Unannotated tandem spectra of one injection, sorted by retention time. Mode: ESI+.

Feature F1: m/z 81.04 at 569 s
peak_mz | INTENSITY
:-: | :-:
53.9978 | 35
54.0343 | 100

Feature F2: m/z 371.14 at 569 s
peak_mz | INTENSITY
:-: | :-:
104.0490 | 14
132.0448 | 100
150.0550 | 13

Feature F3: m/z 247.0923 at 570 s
peak_mz | INTENSITY
:-: | :-:
69.0335 | 5
70.0290 | 7
71.0131 | 9
85.0280 | 21
87.0550 | 4
88.0394 | 8
90.0550 | 34
97.0286 | 20
111.0555 | 23
114.0660 | 9
115.0394 | 12
115.0699 | 6
133.0612 | 1
157.0611 | 23
201.1239 | 2
224.0357 | 3
247.0932 | 100

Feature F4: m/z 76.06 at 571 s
peak_mz | INTENSITY
:-: | :-:
58.0655 | 100
59.0731 | 64

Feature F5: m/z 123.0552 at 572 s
peak_mz | INTENSITY
:-: | :-:
59.0687 | 8
62.9900 | 9
81.0448 | 100
95.0600 | 42
99.0550 | 7
123.0548 | 47

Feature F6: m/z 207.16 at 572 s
peak_mz | INTENSITY
:-: | :-:
58.0652 | 26
59.0732 | 17
132.1012 | 100

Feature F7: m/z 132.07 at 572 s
peak_mz | INTENSITY
:-: | :-:
58.0653 | 100
59.0732 | 50
86.0962 | 45

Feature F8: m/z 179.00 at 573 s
peak_mz | INTENSITY
:-: | :-:
58.0652 | 36
90.9161 | 30
100.9366 | 15
102.9524 | 15
104.9682 | 83
106.9470 | 5
119.9917 | 100
120.9624 | 5
122.9784 | 18
130.9466 | 4
136.9939 | 4
145.9950 | 4
151.9805 | 6
156.0077 | 83
160.9939 | 6

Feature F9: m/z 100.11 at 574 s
peak_mz | INTENSITY
:-: | :-:
55.0544 | 50
58.0655 | 9
72.0810 | 11
83.0851 | 28
100.1125 | 100

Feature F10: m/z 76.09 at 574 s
peak_mz | INTENSITY
:-: | :-:
58.0655 | 100
59.0730 | 62

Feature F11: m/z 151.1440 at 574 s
peak_mz | INTENSITY
:-: | :-:
58.0656 | 33
59.0731 | 28
76.0760 | 100

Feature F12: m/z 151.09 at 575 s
peak_mz | INTENSITY
:-: | :-:
58.0655 | 32
59.0731 | 25
76.0753 | 100

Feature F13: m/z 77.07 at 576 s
peak_mz | INTENSITY
:-: | :-:
59.0625 | 14
59.0689 | 100
60.0767 | 69

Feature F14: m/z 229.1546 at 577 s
peak_mz | INTENSITY
:-: | :-:
58.0653 | 9
60.0811 | 5
70.0651 | 65
96.0809 | 7
114.0555 | 3
114.0912 | 3
142.0867 | 23
229.1534 | 100

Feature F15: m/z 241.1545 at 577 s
peak_mz | INTENSITY
:-: | :-:
58.0653 | 30
70.0651 | 6
84.0804 | 13
98.0961 | 2
128.1071 | 3
144.1030 | 1
196.0963 | 5
241.1534 | 100

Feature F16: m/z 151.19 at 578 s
peak_mz | INTENSITY
:-: | :-:
58.0656 | 30
59.0731 | 26
76.0760 | 100

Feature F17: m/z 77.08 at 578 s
peak_mz | INTENSITY
:-: | :-:
59.0689 | 100
60.0767 | 70
77.0789 | 31

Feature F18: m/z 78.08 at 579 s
peak_mz | INTENSITY
:-: | :-:
58.0655 | 100
59.0731 | 64
60.0655 | 5
60.0722 | 16
61.0801 | 12
78.0800 | 27

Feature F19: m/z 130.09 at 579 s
peak_mz | INTENSITY
:-: | :-:
84.0444 | 46
84.0809 | 100
130.0867 | 22

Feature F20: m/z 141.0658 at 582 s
peak_mz | INTENSITY
:-: | :-:
54.0342 | 4
68.0498 | 6
70.0649 | 4
81.0447 | 100
95.0600 | 49
97.0757 | 5
123.0547 | 95
141.0655 | 18

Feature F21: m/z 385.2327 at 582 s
peak_mz | INTENSITY
:-: | :-:
58.0656 | 18
59.0731 | 10
118.0860 | 100

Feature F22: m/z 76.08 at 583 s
peak_mz | INTENSITY
:-: | :-:
58.0655 | 100
59.0731 | 63

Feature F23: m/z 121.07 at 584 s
peak_mz | INTENSITY
:-: | :-:
58.0656 | 36
59.0688 | 100
103.0585 | 5
104.0660 | 8
121.0685 | 49

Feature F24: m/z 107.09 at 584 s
peak_mz | INTENSITY
:-: | :-:
58.0653 | 36
59.0689 | 100
89.0786 | 10
90.0872 | 9
107.0898 | 71

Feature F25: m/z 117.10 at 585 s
peak_mz | INTENSITY
:-: | :-:
58.0655 | 92
59.0730 | 50
76.0759 | 100

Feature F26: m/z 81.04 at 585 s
peak_mz | INTENSITY
:-: | :-:
53.9977 | 38
54.0343 | 100

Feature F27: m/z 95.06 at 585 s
peak_mz | INTENSITY
:-: | :-:
53.9978 | 100
54.0343 | 54
68.0497 | 5
95.0601 | 51

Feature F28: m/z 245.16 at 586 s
peak_mz | INTENSITY
:-: | :-:
58.0655 | 5
60.0810 | 5
70.0651 | 100
71.0492 | 13
71.0607 | 37
72.0805 | 10
88.0754 | 5
112.0758 | 6
115.0870 | 15
116.0710 | 19
157.0982 | 13
158.0817 | 23
175.1077 | 14
214.1201 | 14
245.1637 | 85

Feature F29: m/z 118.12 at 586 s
peak_mz | INTENSITY
:-: | :-:
58.0656 | 100
59.0732 | 69

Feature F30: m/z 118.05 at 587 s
peak_mz | INTENSITY
:-: | :-:
58.0656 | 100
59.0732 | 68

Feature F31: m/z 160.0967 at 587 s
peak_mz | INTENSITY
:-: | :-:
70.0649 | 4
82.0653 | 4
83.0729 | 8
84.0811 | 90
88.0753 | 4
98.0961 | 17
142.0865 | 12
143.0945 | 7
160.0968 | 100

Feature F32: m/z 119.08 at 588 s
peak_mz | INTENSITY
:-: | :-:
58.0656 | 78
59.0687 | 100
59.0730 | 40
60.0766 | 67

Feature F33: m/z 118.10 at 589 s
peak_mz | INTENSITY
:-: | :-:
58.0652 | 100
59.0732 | 59

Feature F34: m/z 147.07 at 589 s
peak_mz | INTENSITY
:-: | :-:
64.9274 | 100
83.0492 | 5
105.9541 | 5
123.9649 | 94

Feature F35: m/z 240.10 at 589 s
peak_mz | INTENSITY
:-: | :-:
138.0663 | 9
152.0801 | 10
157.0728 | 55
181.0712 | 100
189.8798 | 9
197.0896 | 15
223.0684 | 95

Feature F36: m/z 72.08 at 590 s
peak_mz | INTENSITY
:-: | :-:
53.0389 | 1
55.0547 | 18
56.0498 | 1
57.0578 | 10
72.0810 | 100

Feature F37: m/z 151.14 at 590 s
peak_mz | INTENSITY
:-: | :-:
58.0656 | 34
59.0731 | 26
76.0760 | 100

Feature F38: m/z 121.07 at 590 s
peak_mz | INTENSITY
:-: | :-:
58.0656 | 36
59.0624 | 12
59.0688 | 97
61.0398 | 100
103.0585 | 7
104.0658 | 9
121.0685 | 55

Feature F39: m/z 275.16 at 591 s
peak_mz | INTENSITY
:-: | :-:
60.0811 | 8
85.0286 | 100
114.0553 | 5
132.0652 | 4
157.0492 | 21
216.0861 | 5
234.0774 | 7
275.1616 | 34

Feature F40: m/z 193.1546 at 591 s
peak_mz | INTENSITY
:-: | :-:
58.0652 | 16
59.0732 | 13
74.0965 | 7
76.0755 | 6
118.0860 | 100

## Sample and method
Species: Homo sapiens
MS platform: Q Exactive
Method: pHILIC, Q Exactive, positive mode MS/MS
Extract: chloroform/methanol/water (1:3:1)
Smoking: ExSmoker
Material: urine
Clinical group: resistant hypertension patients
Study: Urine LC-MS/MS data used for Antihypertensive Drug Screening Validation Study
